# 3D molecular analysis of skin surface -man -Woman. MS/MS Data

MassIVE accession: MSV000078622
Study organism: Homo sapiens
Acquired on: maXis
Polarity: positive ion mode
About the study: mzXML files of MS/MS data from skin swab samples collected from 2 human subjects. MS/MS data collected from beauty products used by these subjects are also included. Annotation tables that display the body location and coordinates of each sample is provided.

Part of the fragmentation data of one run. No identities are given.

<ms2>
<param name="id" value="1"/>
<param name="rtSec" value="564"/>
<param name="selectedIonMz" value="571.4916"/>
<ms2>
<pt mz="569.312" intensity="1000"/>
<pt mz="290.999" intensity="364"/>
<pt mz="365.145" intensity="324"/>
<pt mz="226.956" intensity="318"/>
<pt mz="567.894" intensity="312"/>
<pt mz="276.954" intensity="307"/>
<pt mz="296.948" intensity="295"/>
<pt mz="268.963" intensity="278"/>
<pt mz="538.291" intensity="256"/>
<pt mz="336.927" intensity="250"/>
<pt mz="526.967" intensity="250"/>
<pt mz="569.472" intensity="250"/>
<pt mz="569.357" intensity="233"/>
<pt mz="431.921" intensity="227"/>
<pt mz="158.973" intensity="222"/>
<pt mz="270.986" intensity="205"/>
<pt mz="507.147" intensity="205"/>
<pt mz="528.311" intensity="199"/>
</ms2>
</ms2>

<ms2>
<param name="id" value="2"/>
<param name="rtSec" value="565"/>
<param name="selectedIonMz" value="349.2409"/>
<ms2>
<pt mz="158.121" intensity="1000"/>
<pt mz="274.031" intensity="907"/>
<pt mz="178.055" intensity="889"/>
<pt mz="185.935" intensity="889"/>
<pt mz="347.128" intensity="815"/>
<pt mz="347.182" intensity="666"/>
<pt mz="147.091" intensity="648"/>
<pt mz="158.960" intensity="648"/>
<pt mz="161.019" intensity="629"/>
<pt mz="201.256" intensity="537"/>
<pt mz="347.097" intensity="500"/>
<pt mz="211.060" intensity="333"/>
</ms2>
</ms2>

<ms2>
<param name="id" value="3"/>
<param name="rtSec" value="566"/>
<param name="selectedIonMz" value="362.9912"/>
<ms2>
<pt mz="226.949" intensity="1000"/>
<pt mz="158.965" intensity="367"/>
<pt mz="361.143" intensity="264"/>
<pt mz="227.077" intensity="158"/>
<pt mz="361.241" intensity="138"/>
<pt mz="173.080" intensity="120"/>
<pt mz="226.023" intensity="117"/>
<pt mz="361.069" intensity="97"/>
<pt mz="109.018" intensity="89"/>
<pt mz="295.082" intensity="86"/>
<pt mz="228.946" intensity="66"/>
<pt mz="361.307" intensity="66"/>
<pt mz="228.041" intensity="26"/>
<pt mz="227.990" intensity="23"/>
<pt mz="361.353" intensity="23"/>
<pt mz="137.842" intensity="14"/>
<pt mz="319.350" intensity="14"/>
</ms2>
</ms2>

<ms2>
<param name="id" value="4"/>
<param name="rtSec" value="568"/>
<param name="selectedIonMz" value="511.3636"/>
<ms2>
<pt mz="144.937" intensity="1000"/>
<pt mz="507.827" intensity="743"/>
<pt mz="142.942" intensity="679"/>
<pt mz="265.962" intensity="564"/>
<pt mz="507.912" intensity="564"/>
<pt mz="311.839" intensity="551"/>
<pt mz="378.333" intensity="551"/>
<pt mz="509.424" intensity="538"/>
<pt mz="511.357" intensity="525"/>
<pt mz="469.317" intensity="513"/>
<pt mz="508.328" intensity="513"/>
<pt mz="242.923" intensity="500"/>
<pt mz="200.970" intensity="449"/>
<pt mz="264.928" intensity="449"/>
<pt mz="226.952" intensity="410"/>
<pt mz="509.581" intensity="410"/>
<pt mz="452.246" intensity="397"/>
<pt mz="470.330" intensity="397"/>
</ms2>
</ms2>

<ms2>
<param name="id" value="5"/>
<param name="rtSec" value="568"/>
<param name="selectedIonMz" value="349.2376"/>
<ms2>
<pt mz="347.135" intensity="1000"/>
<pt mz="246.037" intensity="905"/>
<pt mz="307.274" intensity="786"/>
<pt mz="177.047" intensity="643"/>
<pt mz="347.211" intensity="643"/>
<pt mz="335.321" intensity="429"/>
<pt mz="176.804" intensity="405"/>
<pt mz="83.073" intensity="214"/>
<pt mz="308.049" intensity="143"/>
</ms2>
</ms2>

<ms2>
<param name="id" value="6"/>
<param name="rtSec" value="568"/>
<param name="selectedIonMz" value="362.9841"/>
<ms2>
<pt mz="226.950" intensity="1000"/>
<pt mz="158.966" intensity="660"/>
<pt mz="361.172" intensity="351"/>
<pt mz="361.147" intensity="211"/>
<pt mz="203.086" intensity="206"/>
<pt mz="229.015" intensity="191"/>
<pt mz="361.157" intensity="191"/>
<pt mz="227.959" intensity="186"/>
<pt mz="314.691" intensity="180"/>
<pt mz="316.158" intensity="170"/>
<pt mz="315.776" intensity="160"/>
<pt mz="226.062" intensity="150"/>
<pt mz="165.851" intensity="124"/>
<pt mz="361.307" intensity="119"/>
<pt mz="361.053" intensity="108"/>
<pt mz="215.999" intensity="93"/>
</ms2>
</ms2>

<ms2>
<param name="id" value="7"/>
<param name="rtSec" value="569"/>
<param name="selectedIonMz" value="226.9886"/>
<ms2>
<pt mz="158.963" intensity="1000"/>
<pt mz="121.091" intensity="667"/>
<pt mz="93.888" intensity="544"/>
<pt mz="185.108" intensity="456"/>
<pt mz="143.959" intensity="422"/>
<pt mz="198.115" intensity="378"/>
<pt mz="167.140" intensity="256"/>
<pt mz="118.972" intensity="111"/>
</ms2>
</ms2>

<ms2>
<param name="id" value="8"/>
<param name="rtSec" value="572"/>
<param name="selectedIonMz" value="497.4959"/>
<ms2>
<pt mz="226.953" intensity="1000"/>
<pt mz="430.914" intensity="156"/>
<pt mz="495.286" intensity="117"/>
<pt mz="441.300" intensity="97"/>
<pt mz="168.109" intensity="83"/>
<pt mz="294.936" intensity="81"/>
<pt mz="158.965" intensity="78"/>
<pt mz="221.769" intensity="75"/>
<pt mz="467.281" intensity="75"/>
<pt mz="296.996" intensity="72"/>
<pt mz="369.741" intensity="69"/>
<pt mz="98.134" intensity="66"/>
<pt mz="292.287" intensity="66"/>
<pt mz="157.059" intensity="59"/>
<pt mz="277.912" intensity="58"/>
<pt mz="209.073" intensity="56"/>
<pt mz="265.742" intensity="56"/>
<pt mz="362.924" intensity="56"/>
</ms2>
</ms2>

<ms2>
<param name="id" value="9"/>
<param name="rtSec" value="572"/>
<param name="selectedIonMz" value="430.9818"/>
<ms2>
<pt mz="226.951" intensity="1000"/>
<pt mz="429.318" intensity="207"/>
<pt mz="294.930" intensity="124"/>
<pt mz="428.228" intensity="96"/>
<pt mz="123.086" intensity="62"/>
<pt mz="190.099" intensity="59"/>
<pt mz="209.038" intensity="59"/>
<pt mz="158.968" intensity="58"/>
<pt mz="126.119" intensity="57"/>
<pt mz="362.929" intensity="57"/>
<pt mz="217.963" intensity="55"/>
<pt mz="429.274" intensity="55"/>
<pt mz="274.849" intensity="54"/>
<pt mz="360.926" intensity="52"/>
<pt mz="295.096" intensity="49"/>
<pt mz="214.216" intensity="48"/>
<pt mz="311.295" intensity="46"/>
<pt mz="428.302" intensity="46"/>
</ms2>
</ms2>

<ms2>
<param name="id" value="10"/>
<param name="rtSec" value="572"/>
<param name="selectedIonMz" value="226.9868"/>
<ms2>
<pt mz="158.963" intensity="1000"/>
<pt mz="173.005" intensity="438"/>
<pt mz="101.969" intensity="415"/>
<pt mz="187.979" intensity="323"/>
<pt mz="115.960" intensity="308"/>
<pt mz="131.085" intensity="292"/>
<pt mz="76.994" intensity="285"/>
<pt mz="225.046" intensity="285"/>
<pt mz="158.101" intensity="277"/>
<pt mz="184.865" intensity="269"/>
<pt mz="210.124" intensity="269"/>
<pt mz="185.201" intensity="192"/>
<pt mz="87.104" intensity="85"/>
<pt mz="158.998" intensity="62"/>
</ms2>
</ms2>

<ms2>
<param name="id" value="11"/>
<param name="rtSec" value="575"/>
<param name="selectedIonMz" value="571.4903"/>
<ms2>
<pt mz="569.314" intensity="1000"/>
<pt mz="270.981" intensity="173"/>
<pt mz="548.075" intensity="167"/>
<pt mz="435.925" intensity="151"/>
<pt mz="569.394" intensity="145"/>
<pt mz="256.060" intensity="139"/>
<pt mz="538.739" intensity="136"/>
<pt mz="532.389" intensity="132"/>
<pt mz="569.009" intensity="132"/>
<pt mz="568.448" intensity="129"/>
<pt mz="569.455" intensity="126"/>
<pt mz="569.859" intensity="126"/>
<pt mz="545.344" intensity="123"/>
<pt mz="217.952" intensity="120"/>
<pt mz="243.945" intensity="120"/>
<pt mz="446.792" intensity="120"/>
<pt mz="413.372" intensity="117"/>
<pt mz="568.317" intensity="117"/>
</ms2>
</ms2>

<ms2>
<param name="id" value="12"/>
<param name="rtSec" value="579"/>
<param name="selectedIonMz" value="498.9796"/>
<ms2>
<pt mz="226.952" intensity="1000"/>
<pt mz="362.926" intensity="385"/>
<pt mz="158.965" intensity="264"/>
<pt mz="496.314" intensity="165"/>
<pt mz="468.336" intensity="135"/>
<pt mz="350.907" intensity="127"/>
<pt mz="496.827" intensity="127"/>
<pt mz="294.945" intensity="123"/>
<pt mz="353.061" intensity="118"/>
<pt mz="428.244" intensity="108"/>
<pt mz="355.139" intensity="106"/>
<pt mz="475.289" intensity="106"/>
<pt mz="141.845" intensity="102"/>
<pt mz="166.883" intensity="95"/>
<pt mz="283.184" intensity="93"/>
<pt mz="293.990" intensity="85"/>
<pt mz="463.774" intensity="85"/>
<pt mz="497.303" intensity="82"/>
</ms2>
</ms2>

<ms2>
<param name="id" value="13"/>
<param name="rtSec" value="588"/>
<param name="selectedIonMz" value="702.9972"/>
<ms2>
<pt mz="430.914" intensity="1000"/>
<pt mz="700.584" intensity="485"/>
<pt mz="226.953" intensity="400"/>
<pt mz="362.927" intensity="334"/>
<pt mz="498.899" intensity="307"/>
<pt mz="158.963" intensity="288"/>
<pt mz="539.266" intensity="197"/>
<pt mz="699.574" intensity="195"/>
<pt mz="634.900" intensity="189"/>
<pt mz="699.457" intensity="173"/>
<pt mz="364.934" intensity="170"/>
<pt mz="135.005" intensity="167"/>
<pt mz="492.910" intensity="167"/>
<pt mz="635.097" intensity="167"/>
<pt mz="431.914" intensity="164"/>
<pt mz="331.216" intensity="162"/>
<pt mz="295.937" intensity="151"/>
<pt mz="507.165" intensity="151"/>
</ms2>
</ms2>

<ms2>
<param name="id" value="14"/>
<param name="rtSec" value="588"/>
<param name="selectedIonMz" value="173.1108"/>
<ms2>
<pt mz="159.098" intensity="1000"/>
<pt mz="115.032" intensity="822"/>
<pt mz="130.972" intensity="768"/>
<pt mz="167.097" intensity="732"/>
</ms2>
</ms2>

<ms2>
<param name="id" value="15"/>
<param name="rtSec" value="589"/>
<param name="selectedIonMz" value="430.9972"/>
<ms2>
<pt mz="226.952" intensity="1000"/>
<pt mz="227.955" intensity="144"/>
<pt mz="362.926" intensity="126"/>
<pt mz="294.940" intensity="107"/>
<pt mz="158.959" intensity="95"/>
<pt mz="294.825" intensity="73"/>
<pt mz="315.976" intensity="73"/>
<pt mz="428.747" intensity="73"/>
<pt mz="429.249" intensity="71"/>
<pt mz="261.133" intensity="67"/>
<pt mz="134.929" intensity="65"/>
<pt mz="87.999" intensity="61"/>
<pt mz="156.987" intensity="61"/>
<pt mz="228.957" intensity="61"/>
<pt mz="429.318" intensity="61"/>
<pt mz="429.378" intensity="58"/>
<pt mz="129.992" intensity="53"/>
<pt mz="95.955" intensity="52"/>
</ms2>
</ms2>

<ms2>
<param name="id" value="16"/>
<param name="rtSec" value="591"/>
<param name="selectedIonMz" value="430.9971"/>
<ms2>
<pt mz="226.952" intensity="1000"/>
<pt mz="429.317" intensity="162"/>
<pt mz="294.938" intensity="134"/>
<pt mz="314.821" intensity="83"/>
<pt mz="360.939" intensity="77"/>
<pt mz="141.857" intensity="66"/>
<pt mz="415.256" intensity="66"/>
<pt mz="117.064" intensity="65"/>
<pt mz="428.385" intensity="65"/>
<pt mz="186.174" intensity="56"/>
<pt mz="311.300" intensity="54"/>
<pt mz="429.246" intensity="54"/>
<pt mz="229.834" intensity="52"/>
<pt mz="361.184" intensity="52"/>
<pt mz="429.168" intensity="52"/>
<pt mz="158.963" intensity="51"/>
<pt mz="297.008" intensity="46"/>
<pt mz="267.138" intensity="45"/>
</ms2>
</ms2>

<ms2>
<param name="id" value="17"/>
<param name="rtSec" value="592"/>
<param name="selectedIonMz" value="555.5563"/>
<ms2>
<pt mz="352.899" intensity="1000"/>
<pt mz="216.921" intensity="699"/>
<pt mz="270.001" intensity="563"/>
<pt mz="129.990" intensity="505"/>
<pt mz="553.492" intensity="505"/>
<pt mz="553.360" intensity="476"/>
<pt mz="553.272" intensity="466"/>
<pt mz="336.930" intensity="447"/>
<pt mz="552.861" intensity="447"/>
<pt mz="200.959" intensity="437"/>
<pt mz="420.885" intensity="437"/>
<pt mz="135.005" intensity="427"/>
<pt mz="200.046" intensity="427"/>
<pt mz="553.923" intensity="427"/>
<pt mz="284.984" intensity="398"/>
<pt mz="553.427" intensity="388"/>
<pt mz="213.012" intensity="369"/>
<pt mz="269.011" intensity="369"/>
</ms2>
</ms2>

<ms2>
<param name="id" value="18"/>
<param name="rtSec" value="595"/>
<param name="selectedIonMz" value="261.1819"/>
<ms2>
<pt mz="259.083" intensity="1000"/>
<pt mz="171.956" intensity="630"/>
<pt mz="187.055" intensity="562"/>
<pt mz="83.963" intensity="452"/>
<pt mz="217.938" intensity="370"/>
</ms2>
</ms2>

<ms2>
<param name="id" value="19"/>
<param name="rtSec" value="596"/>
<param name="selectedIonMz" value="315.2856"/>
<ms2>
<pt mz="313.211" intensity="1000"/>
<pt mz="287.744" intensity="733"/>
<pt mz="243.056" intensity="667"/>
<pt mz="230.788" intensity="613"/>
<pt mz="211.108" intensity="533"/>
<pt mz="296.357" intensity="520"/>
<pt mz="290.719" intensity="506"/>
<pt mz="229.051" intensity="440"/>
<pt mz="296.693" intensity="413"/>
<pt mz="223.877" intensity="387"/>
<pt mz="269.138" intensity="373"/>
<pt mz="312.242" intensity="373"/>
<pt mz="313.681" intensity="347"/>
<pt mz="249.287" intensity="80"/>
</ms2>
</ms2>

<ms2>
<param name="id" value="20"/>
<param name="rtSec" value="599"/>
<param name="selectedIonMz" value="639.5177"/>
<ms2>
<pt mz="569.315" intensity="1000"/>
<pt mz="161.022" intensity="882"/>
<pt mz="197.119" intensity="882"/>
<pt mz="537.922" intensity="864"/>
<pt mz="188.082" intensity="831"/>
<pt mz="253.211" intensity="797"/>
<pt mz="362.926" intensity="763"/>
<pt mz="385.209" intensity="763"/>
<pt mz="545.517" intensity="763"/>
<pt mz="213.088" intensity="746"/>
<pt mz="604.825" intensity="746"/>
<pt mz="474.940" intensity="712"/>
<pt mz="135.008" intensity="678"/>
<pt mz="164.032" intensity="661"/>
<pt mz="375.184" intensity="661"/>
<pt mz="591.303" intensity="661"/>
<pt mz="90.977" intensity="644"/>
<pt mz="446.904" intensity="644"/>
</ms2>
</ms2>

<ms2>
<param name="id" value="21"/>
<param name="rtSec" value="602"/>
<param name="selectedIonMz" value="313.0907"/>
<ms2>
<pt mz="242.928" intensity="1000"/>
<pt mz="244.926" intensity="965"/>
<pt mz="75.888" intensity="659"/>
<pt mz="176.934" intensity="624"/>
<pt mz="232.097" intensity="612"/>
<pt mz="106.952" intensity="565"/>
<pt mz="311.161" intensity="424"/>
<pt mz="225.076" intensity="412"/>
<pt mz="311.252" intensity="412"/>
<pt mz="174.936" intensity="376"/>
<pt mz="306.698" intensity="259"/>
<pt mz="174.142" intensity="153"/>
<pt mz="211.868" intensity="59"/>
</ms2>
</ms2>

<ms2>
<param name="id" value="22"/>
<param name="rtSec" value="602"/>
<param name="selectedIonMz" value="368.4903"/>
<ms2>
<pt mz="117.056" intensity="1000"/>
<pt mz="304.049" intensity="637"/>
<pt mz="161.138" intensity="562"/>
<pt mz="317.259" intensity="550"/>
<pt mz="322.769" intensity="550"/>
<pt mz="192.046" intensity="525"/>
<pt mz="329.235" intensity="525"/>
<pt mz="306.789" intensity="500"/>
<pt mz="304.802" intensity="475"/>
<pt mz="285.290" intensity="413"/>
<pt mz="314.289" intensity="400"/>
<pt mz="351.368" intensity="400"/>
<pt mz="357.222" intensity="400"/>
<pt mz="215.903" intensity="362"/>
<pt mz="341.257" intensity="362"/>
<pt mz="345.212" intensity="350"/>
<pt mz="238.937" intensity="338"/>
<pt mz="268.255" intensity="338"/>
</ms2>
</ms2>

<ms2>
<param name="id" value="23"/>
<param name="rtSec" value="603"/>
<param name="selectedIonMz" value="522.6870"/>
<ms2>
<pt mz="112.900" intensity="1000"/>
<pt mz="289.920" intensity="966"/>
<pt mz="276.994" intensity="830"/>
<pt mz="184.022" intensity="797"/>
<pt mz="313.309" intensity="746"/>
<pt mz="283.267" intensity="695"/>
<pt mz="521.170" intensity="695"/>
<pt mz="165.990" intensity="678"/>
<pt mz="326.878" intensity="644"/>
<pt mz="455.849" intensity="644"/>
<pt mz="335.201" intensity="627"/>
<pt mz="190.011" intensity="610"/>
<pt mz="350.221" intensity="610"/>
<pt mz="454.842" intensity="610"/>
<pt mz="480.158" intensity="610"/>
<pt mz="271.163" intensity="593"/>
<pt mz="463.198" intensity="576"/>
<pt mz="329.239" intensity="559"/>
</ms2>
</ms2>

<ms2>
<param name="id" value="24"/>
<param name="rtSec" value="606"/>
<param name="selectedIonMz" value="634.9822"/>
<ms2>
<pt mz="362.927" intensity="1000"/>
<pt mz="226.954" intensity="810"/>
<pt mz="430.915" intensity="450"/>
<pt mz="294.935" intensity="370"/>
<pt mz="431.916" intensity="370"/>
<pt mz="443.022" intensity="285"/>
<pt mz="633.418" intensity="285"/>
<pt mz="363.934" intensity="255"/>
<pt mz="330.294" intensity="250"/>
<pt mz="158.965" intensity="235"/>
<pt mz="336.014" intensity="230"/>
<pt mz="302.137" intensity="225"/>
<pt mz="568.873" intensity="220"/>
<pt mz="556.855" intensity="215"/>
<pt mz="277.819" intensity="205"/>
<pt mz="632.409" intensity="205"/>
<pt mz="267.982" intensity="195"/>
<pt mz="565.177" intensity="190"/>
</ms2>
</ms2>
